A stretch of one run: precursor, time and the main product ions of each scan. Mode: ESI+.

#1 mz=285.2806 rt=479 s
115.9585,16; 139.9894,29; 192.8699,13;
201.2187,33; 202.8506,26; 215.8931,34;
233.9058,25; 240.8716,49; 243.8745,47;
244.0000,5; 244.0455,26; 244.9756,20;
261.9023,84; 262.8929,45; 267.9088,31;
279.9076,100; 280.9002,16; 281.9041,30;
285.2799,38

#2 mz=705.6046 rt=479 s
125.0007,8; 141.0705,10; 171.1157,8;
184.0755,100; 185.0781,22; 243.2027,7;
287.0081,7; 321.2334,6; 340.2938,11;
356.3107,6; 364.3064,6; 385.2237,6;
385.3286,8; 386.3365,6; 462.2989,5;
544.4567,6; 620.9835,9; 645.4870,6;
666.6051,5; 701.5290,6; 703.5872,14

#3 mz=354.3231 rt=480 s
77.0079,9; 85.1054,8; 97.9588,5;
117.0729,8; 129.0585,7; 129.0811,4;
141.1074,5; 147.0850,10; 184.0779,15;
187.1473,4; 291.2708,7; 309.1231,6;
311.8638,6; 313.1796,7; 313.2944,15;
314.3012,10; 330.1682,6; 331.3020,100;
332.3005,29; 333.3082,7; 333.8226,9;
334.0006,4; 350.3252,5; 354.3206,79

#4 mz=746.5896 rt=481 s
184.0743,100; 185.0778,5; 301.0708,4;
435.0576,5; 606.5402,6; 744.5884,11;
746.5859,17

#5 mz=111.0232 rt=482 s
88.0046,100; 89.0027,62; 109.0206,60

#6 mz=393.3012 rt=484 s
98.9858,3; 114.1368,6; 115.1174,3;
149.0260,29; 150.0269,7; 151.0276,3;
162.9133,4; 167.0299,17; 168.0300,3;
173.0846,3; 184.0741,11; 243.2060,4;
248.7944,2; 262.2537,4; 263.2487,3;
264.2679,2; 266.3307,3; 279.1668,5;
311.8228,2; 319.2032,2; 330.1872,5;
335.2792,2; 335.8641,2; 349.8366,3;
350.7681,3; 384.3169,5; 391.2759,3;
391.3367,3; 393.3003,100

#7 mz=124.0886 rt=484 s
123.9659,13; 124.0887,100

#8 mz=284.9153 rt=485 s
141.9437,8; 159.1466,24; 161.0805,27;
202.8731,35; 215.8817,74; 230.8644,24;
239.9764,31; 251.9262,7; 253.8988,21;
256.8917,22; 258.1353,27; 261.8936,100;
262.9162,21; 263.0014,34; 279.9085,38;
281.0576,22

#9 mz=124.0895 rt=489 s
123.0856,18; 124.0353,9; 124.0862,100

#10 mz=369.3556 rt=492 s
91.0609,80; 93.0685,54; 112.0874,75;
119.0270,80; 135.1170,96; 147.1020,66;
149.1390,100; 151.1420,62; 161.1243,57;
163.1629,68; 185.8636,47; 215.1828,42;
216.8717,47; 229.1939,53; 231.2063,58;
236.1087,13; 241.1126,61; 244.2051,36;
263.3322,24; 305.9225,44; 327.1661,43;
329.0347,66; 332.9048,27; 367.3027,36;
367.3441,38

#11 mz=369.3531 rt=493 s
93.0758,18; 125.1383,18; 129.0687,7;
135.1151,15; 159.1127,15; 161.1276,22;
179.1730,31; 187.1525,14; 189.1598,5;
215.1842,17; 217.1983,19; 230.0923,13;
243.2076,14; 247.2396,13; 288.2907,12;
367.3795,13; 369.3530,100

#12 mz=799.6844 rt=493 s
184.0742,100; 185.0741,9; 186.0754,5;
796.5627,6; 797.6115,5; 799.6754,12

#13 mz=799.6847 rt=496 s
184.0748,100; 185.0718,13; 186.0754,7;
369.3561,5; 796.5696,4; 796.6310,15;
797.6248,4; 799.6747,34

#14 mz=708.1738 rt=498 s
109.1009,25; 158.9746,18; 166.0598,19;
184.0740,100; 185.0616,22; 197.0820,17;
282.0539,18; 286.0043,14; 299.0673,15;
304.0601,14; 319.2044,17; 326.9760,14;
355.0694,12; 375.0680,15; 384.1689,20;
391.1073,14; 395.2215,14; 405.4729,16;
430.0751,13; 433.0808,12; 443.2899,21;
447.1131,14; 451.0907,11; 494.4102,16;
505.1073,10; 539.1908,11; 579.4944,11;
617.4896,16; 622.0435,24; 630.7958,11;
664.9099,19; 705.5865,18; 706.4089,15;
706.5299,15; 706.5912,21; 708.1675,67

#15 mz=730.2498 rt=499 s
101.0946,5; 184.0753,100; 209.1200,4;
312.1717,7

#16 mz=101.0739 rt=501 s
84.9963,100

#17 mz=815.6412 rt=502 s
184.0725,100; 185.0761,22; 186.0772,5;
628.5221,5; 811.5898,5; 811.6607,5;
812.6153,19; 812.6677,9; 813.6109,12;
815.6349,10

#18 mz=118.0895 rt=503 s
117.2859,3; 117.9596,16; 118.0884,100;
118.4228,4

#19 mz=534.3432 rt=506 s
115.9621,11; 121.1086,19; 162.9108,35;
181.1209,17; 237.1809,7; 251.0445,64;
252.0473,12; 261.0788,9; 266.1138,13;
281.3006,12; 283.2847,17; 303.8180,10;
307.1146,53; 308.1181,14; 363.1700,54;
364.1770,24; 397.1826,10; 419.2362,20;
420.2365,16; 421.2525,15; 435.2333,14;
446.1945,11; 459.0379,12; 475.2977,100;
476.3022,85; 477.0363,9; 477.3087,8;
493.4432,7; 506.3660,19; 531.3768,10

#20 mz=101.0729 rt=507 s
93.9549,4; 101.0712,100

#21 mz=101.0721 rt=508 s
100.0769,11; 101.0724,100

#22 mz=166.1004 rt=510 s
124.0878,43; 125.0799,35; 166.1032,100

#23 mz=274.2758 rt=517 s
195.1646,13; 274.2722,100

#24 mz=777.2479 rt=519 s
147.0625,11; 148.0746,14; 184.0739,66;
223.0645,24; 224.0706,11; 225.0421,21;
266.9894,16; 267.1174,11; 281.0468,40;
283.0466,18; 285.0099,32; 286.0172,13;
287.0073,17; 297.0804,13; 299.0614,85;
341.0250,12; 342.0253,20; 355.0694,72;
359.0327,20; 371.1035,100; 372.0968,48;
373.0927,22; 390.1220,24; 429.0797,16;
430.0857,22; 431.0848,12; 445.1252,96;
446.1270,30; 447.1207,15; 503.1039,27;
504.1005,21; 505.0915,15; 519.1460,17;
741.2188,14; 742.1990,13; 774.6216,18

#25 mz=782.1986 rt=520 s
86.0971,8; 96.0907,9; 146.9672,8;
155.1206,7; 184.0738,100; 185.0771,23;
213.0027,6; 225.0467,7; 239.0975,7;
281.0424,7; 285.0119,6; 299.0683,20;
335.2136,10; 341.0176,6; 342.0244,12;
343.0170,5; 358.0207,7; 358.0653,9;
361.0333,6; 373.1092,15; 374.0983,6;
374.9226,6; 385.1708,6; 389.3017,6;
391.2791,8; 450.1135,9; 504.0964,6;
521.1638,7; 559.5156,5; 577.4973,7;
723.4798,7; 768.5583,6; 779.6384,5;
780.2232,6; 780.5491,8; 780.5991,7

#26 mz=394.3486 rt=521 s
174.1327,28; 184.0692,17; 190.0144,13;
233.1870,13; 311.1471,10; 325.0841,23;
333.1953,8; 336.2692,21; 359.1478,26;
392.3121,5; 394.3471,100

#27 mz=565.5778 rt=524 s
166.0950,19; 195.0616,41; 281.2995,21;
282.2804,76; 283.2847,29; 309.3152,18;
310.3130,100; 311.3116,32; 312.0858,5;
313.3240,24; 346.9672,13; 367.3344,20;
397.2354,27; 450.2601,18; 475.4535,29;
475.8888,23; 549.2360,13; 563.3606,45;
563.4735,19

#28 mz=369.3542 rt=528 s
109.1066,39; 123.0428,63; 123.1168,100;
149.0274,57; 149.1333,43; 161.1279,20;
166.9765,12; 175.0777,53; 175.1523,43;
187.1450,32; 208.2179,7; 215.1497,43;
218.1910,33; 233.2278,32; 243.2121,49;
247.2384,45; 249.1881,52; 255.2100,47;
256.2169,38; 258.2285,47; 259.2314,52;
293.1402,76; 324.3267,54; 346.1674,34;
367.2264,27; 367.3275,67

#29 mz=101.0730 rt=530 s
89.0010,39; 101.0736,100

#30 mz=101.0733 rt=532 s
100.0752,31; 100.1119,15; 101.0542,21;
101.0749,100

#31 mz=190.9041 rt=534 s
151.0903,100

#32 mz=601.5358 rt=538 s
117.0877,18; 125.0866,100; 148.0796,79;
229.0060,41; 230.9864,29; 275.9956,59;
289.2522,49; 336.2500,34; 358.1863,56;
424.8081,57; 458.8066,33; 503.1157,45;
503.3980,51; 538.7114,64

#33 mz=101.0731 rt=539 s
101.0730,100; 101.1313,17

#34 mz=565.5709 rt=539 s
281.2917,20; 282.2762,69; 283.2822,26;
299.3141,21; 307.2812,15; 310.3049,100;
311.2586,21; 312.3225,16; 327.3398,33;
381.1271,16; 425.6664,7; 447.3848,17;
563.4106,19; 563.5544,13

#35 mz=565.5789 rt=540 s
171.1038,27; 282.2740,100; 283.2881,29;
299.3095,25; 310.3025,54; 311.3019,33;
326.3372,25; 327.3389,18; 385.3469,18;
411.0199,6; 461.4058,27; 547.5544,19

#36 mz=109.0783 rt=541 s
109.0781,100

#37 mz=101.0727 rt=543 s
100.1120,26; 101.0703,100; 101.0993,30;
101.1235,18

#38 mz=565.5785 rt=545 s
138.9809,19; 144.9345,29; 169.0569,35;
193.0754,26; 281.2999,33; 282.2812,52;
283.2823,76; 299.2981,12; 309.1686,17;
309.8715,10; 310.3101,100; 353.2403,21;
393.2722,14; 395.2440,30; 404.1783,9;
493.1963,13; 504.2506,21; 547.3962,18;
562.4164,8; 563.3707,25

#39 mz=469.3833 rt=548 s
168.9458,40; 267.1258,23; 277.1900,12;
319.7964,12; 420.7790,29; 424.2544,38;
424.3663,5; 467.2194,18; 469.3800,100

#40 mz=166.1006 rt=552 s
107.0873,17; 109.0798,15; 124.0853,43;
125.0821,16; 126.0994,16; 148.0856,19;
149.0927,16; 166.1004,100

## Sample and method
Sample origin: Homo sapiens
MS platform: maXis
Study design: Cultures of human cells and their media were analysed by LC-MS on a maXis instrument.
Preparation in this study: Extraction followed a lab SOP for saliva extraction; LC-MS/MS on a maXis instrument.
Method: maXis
Material: cell culture
Project: Human cell cultures
Tags: cell cultures, media
Repository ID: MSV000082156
